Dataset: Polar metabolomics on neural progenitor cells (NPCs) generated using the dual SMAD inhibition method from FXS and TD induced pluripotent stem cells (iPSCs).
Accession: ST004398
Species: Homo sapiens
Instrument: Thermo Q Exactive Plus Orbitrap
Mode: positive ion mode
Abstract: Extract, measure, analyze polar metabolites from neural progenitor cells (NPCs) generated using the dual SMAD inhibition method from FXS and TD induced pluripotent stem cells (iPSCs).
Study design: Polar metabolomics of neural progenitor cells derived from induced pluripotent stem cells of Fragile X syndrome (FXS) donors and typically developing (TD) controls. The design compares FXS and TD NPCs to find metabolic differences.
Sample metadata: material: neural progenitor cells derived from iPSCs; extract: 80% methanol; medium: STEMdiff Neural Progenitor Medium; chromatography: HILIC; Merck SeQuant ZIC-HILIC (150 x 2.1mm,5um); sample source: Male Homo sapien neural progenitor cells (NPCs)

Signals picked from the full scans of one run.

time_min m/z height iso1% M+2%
0.27 74.097 3.5e6 - -
0.34 144.982 3.2e6 - -
0.34 146.980 1.6e6 - -
0.79 74.097 4.1e6 - -
0.79 73.077 2.0e6 - -
0.79 98.072 1.4e6 - -
0.79 110.072 7.7e5 - -
0.79 124.087 7.6e5 - -
1.25 97.076 2.4e6 - -
1.37 112.087 9.9e5 6 -
1.44 237.196 7.5e5 - -
1.68 74.097 3.2e6 - -
1.82 339.289 9.6e6 22 3
1.82 792.574 1.3e6 50 21
1.82 577.519 1.0e6 41 -
1.82 775.547 7.6e5 45 13
1.85 788.543 2.1e6 44 -
1.85 790.558 1.5e6 40 -
1.85 603.534 1.3e6 44 -
1.85 627.534 8.9e5 47 -
1.85 629.550 8.1e5 51 -
1.90 490.425 1.2e6 34 -
1.90 663.453 8.1e5 54 16
1.90 750.541 7.5e5 51 -
1.92 744.553 3.4e6 42 18
1.92 742.537 1.2e6 44 -
1.92 716.522 1.2e6 46 -
1.94 784.584 6.0e6 48 -
1.94 756.553 1.4e6 49 -
1.94 810.599 1.1e6 53 -
1.97 786.599 3.1e7 48 -
1.97 732.553 2.5e7 44 -
1.97 758.569 2.2e7 43 -
1.97 730.537 3.0e6 46 -
1.97 704.522 2.1e6 43 -
1.97 87.399 1.6e6 - -
1.97 812.615 1.3e6 - -
1.97 81.394 1.3e6 - -
1.97 84.285 1.1e6 - -
1.97 782.567 1.0e6 47 -
1.99 393.285 5.1e6 22 3
1.99 328.211 3.1e6 18 -
1.99 295.190 2.4e6 23 -
1.99 376.259 2.3e6 24 -
1.99 312.216 1.5e6 21 -
1.99 356.243 8.2e5 17 -
1.99 678.506 8.2e5 40 -
2.01 415.211 8.0e6 24 5
2.01 706.537 6.2e6 43 -
2.01 413.253 4.0e6 24 4
2.01 311.185 3.6e6 18 -
2.01 432.238 3.4e6 28 4
2.01 460.269 1.0e6 30 -
2.01 119.086 9.2e5 - -
2.01 184.073 8.8e5 - -
2.01 246.152 8.6e5 - -
2.01 293.174 7.3e5 - -
2.04 760.584 5.7e7 46 13
2.04 734.567 5.5e6 - -
2.04 84.509 2.9e6 - -
2.04 387.180 2.8e6 29 -
2.04 429.248 1.6e6 29 -
2.04 404.206 1.4e6 24 -
2.04 84.620 1.3e6 - -
2.04 84.508 7.7e5 - -
2.04 813.619 7.1e5 - -
2.06 718.573 1.2e6 42 -
2.09 744.589 1.0e6 57 -
2.11 267.180 2.2e6 20 9
2.11 735.572 2.1e6 - -
2.11 763.593 1.3e6 17 -
2.11 255.159 8.2e5 - -
2.13 240.180 7.0e7 12 1
2.13 284.206 1.9e7 13 -
2.13 223.154 1.5e7 11 -
2.13 703.574 8.8e6 45 25
2.13 103.076 4.0e6 - -
2.13 814.630 1.7e6 56 18
2.13 147.101 1.5e6 - -
2.13 553.338 1.1e6 54 -
2.13 731.605 1.1e6 - -
2.13 675.543 7.9e5 43 -
2.16 788.612 7.4e6 42 11
2.16 443.272 5.6e6 44 -
2.16 465.285 5.4e6 46 -
2.16 487.298 3.8e6 51 -
2.16 746.604 3.4e6 49 14
2.16 509.312 3.3e6 46 -
2.16 423.274 1.9e6 35 -
2.16 531.325 1.8e6 62 -
2.16 401.261 1.5e6 48 -
2.16 445.288 1.4e6 45 -
2.16 522.355 1.2e6 30 -
2.16 467.301 1.2e6 52 -
2.16 645.063 1.1e6 99 -
2.16 772.620 1.0e6 46 -
2.16 79.603 8.3e5 - -
2.16 77.157 8.1e5 - -
2.16 74.711 7.7e5 - -
2.16 828.513 7.7e5 - -
